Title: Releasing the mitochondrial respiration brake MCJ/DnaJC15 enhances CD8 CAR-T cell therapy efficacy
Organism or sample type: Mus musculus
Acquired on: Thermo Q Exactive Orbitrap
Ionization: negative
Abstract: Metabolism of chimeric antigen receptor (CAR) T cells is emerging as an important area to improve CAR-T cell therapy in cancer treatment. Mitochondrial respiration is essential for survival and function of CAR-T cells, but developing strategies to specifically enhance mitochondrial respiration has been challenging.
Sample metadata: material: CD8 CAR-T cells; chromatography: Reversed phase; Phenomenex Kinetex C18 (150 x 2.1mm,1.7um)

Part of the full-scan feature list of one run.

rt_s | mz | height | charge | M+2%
39 | 540.751 | 1.0e6 | - | -
39 | 414.805 | 1.0e6 | - | -
39 | 145.062 | 9.7e5 | - | -
39 | 472.763 | 9.3e5 | - | -
39 | 412.808 | 7.8e5 | - | -
39 | 302.874 | 7.6e5 | - | -
39 | 598.709 | 7.2e5 | - | -
39 | 608.738 | 7.1e5 | - | -
39 | 474.761 | 6.4e5 | - | -
39 | 296.890 | 7.2e6 | 1 | 66
39 | 228.903 | 4.3e6 | - | -
39 | 364.878 | 3.5e6 | 1 | 71
39 | 230.900 | 2.7e6 | - | -
39 | 170.944 | 2.0e6 | - | -
39 | 354.849 | 1.9e6 | - | -
39 | 310.906 | 1.8e6 | - | -
39 | 434.862 | 1.7e6 | - | -
39 | 422.836 | 1.6e6 | - | -
39 | 378.893 | 1.5e6 | - | -
39 | 490.824 | 1.5e6 | - | -
39 | 492.821 | 1.5e6 | - | -
39 | 424.833 | 1.4e6 | - | -
39 | 116.972 | 1.2e6 | - | -
39 | 312.903 | 1.1e6 | - | -
39 | 550.780 | 1.1e6 | - | -
39 | 560.808 | 1.1e6 | - | -
39 | 380.890 | 1.1e6 | - | -
39 | 480.795 | 9.6e5 | - | -
39 | 448.878 | 9.2e5 | - | -
39 | 548.783 | 9.1e5 | - | -
39 | 300.884 | 8.7e5 | - | -
39 | 506.837 | 8.7e5 | - | -
39 | 370.862 | 7.9e5 | - | -
39 | 504.839 | 7.4e5 | - | -
39 | 632.782 | 7.2e5 | - | -
39 | 618.767 | 7.1e5 | - | -
39 | 572.826 | 6.9e5 | - | -
39 | 368.865 | 6.8e5 | - | -
39 | 574.824 | 6.7e5 | - | -
39 | 438.849 | 6.7e5 | - | -
40 | 112.986 | 3.7e7 | 1 | 1
40 | 248.960 | 8.2e6 | 1 | -
40 | 104.954 | 8.1e6 | - | -
40 | 238.932 | 7.9e6 | 1 | 35
40 | 306.919 | 7.8e6 | 1 | 35
40 | 127.001 | 4.4e6 | 1 | -
40 | 374.907 | 4.2e6 | 1 | 33
40 | 180.973 | 3.4e6 | - | -
40 | 89.024 | 3.3e6 | 1 | -
40 | 320.935 | 2.9e6 | 1 | 29
40 | 262.976 | 2.7e6 | - | -
40 | 432.865 | 2.6e6 | - | -
40 | 442.894 | 2.6e6 | 1 | 37
40 | 388.922 | 2.5e6 | 1 | 27
40 | 456.910 | 1.9e6 | - | -
40 | 500.853 | 1.9e6 | - | -
40 | 510.881 | 1.7e6 | - | -
40 | 252.947 | 1.7e6 | - | -
40 | 446.881 | 1.4e6 | - | -
40 | 524.897 | 1.2e6 | - | -
40 | 502.850 | 1.2e6 | - | -
40 | 466.938 | 1.2e6 | - | -
40 | 568.840 | 1.2e6 | - | -
40 | 558.811 | 1.1e6 | - | -
40 | 582.856 | 9.2e5 | - | -
40 | 516.865 | 7.9e5 | - | -
40 | 194.989 | 7.8e5 | - | -
40 | 570.837 | 7.3e5 | - | -
40 | 172.941 | 6.3e5 | - | -
40 | 628.795 | 6.3e5 | - | -
40 | 102.957 | 2.4e7 | - | -
40 | 316.948 | 5.7e6 | 1 | -
40 | 330.964 | 3.0e6 | 1 | -
40 | 384.935 | 2.9e6 | 1 | -
40 | 71.014 | 2.2e6 | - | -
40 | 398.951 | 1.9e6 | - | -
40 | 452.923 | 1.5e6 | - | -
40 | 514.868 | 1.3e6 | - | -
40 | 578.869 | 8.8e5 | - | -
40 | 592.885 | 8.0e5 | - | -
40 | 534.926 | 7.7e5 | - | -
40 | 373.066 | 2.3e6 | 1 | -
40 | 119.035 | 1.1e6 | - | -
40 | 87.009 | 9.3e5 | - | -
40 | 520.910 | 8.8e5 | - | -
40 | 173.104 | 8.2e5 | - | -
40 | 488.984 | 6.4e5 | - | -
40 | 305.079 | 8.8e6 | 1 | 5
40 | 179.056 | 8.0e6 | 1 | -
40 | 225.062 | 3.2e6 | 1 | -
40 | 181.072 | 2.3e6 | 1 | -
40 | 441.054 | 1.5e6 | 1 | -
40 | 431.025 | 1.5e6 | 1 | 36
40 | 417.155 | 1.2e6 | - | -
40 | 499.012 | 1.1e6 | - | -
40 | 161.046 | 1.0e6 | - | -
40 | 101.024 | 9.0e5 | - | -
40 | 509.041 | 8.5e5 | - | -
41 | 237.091 | 3.6e7 | 1 | 4
41 | 215.033 | 1.4e7 | 1 | 32
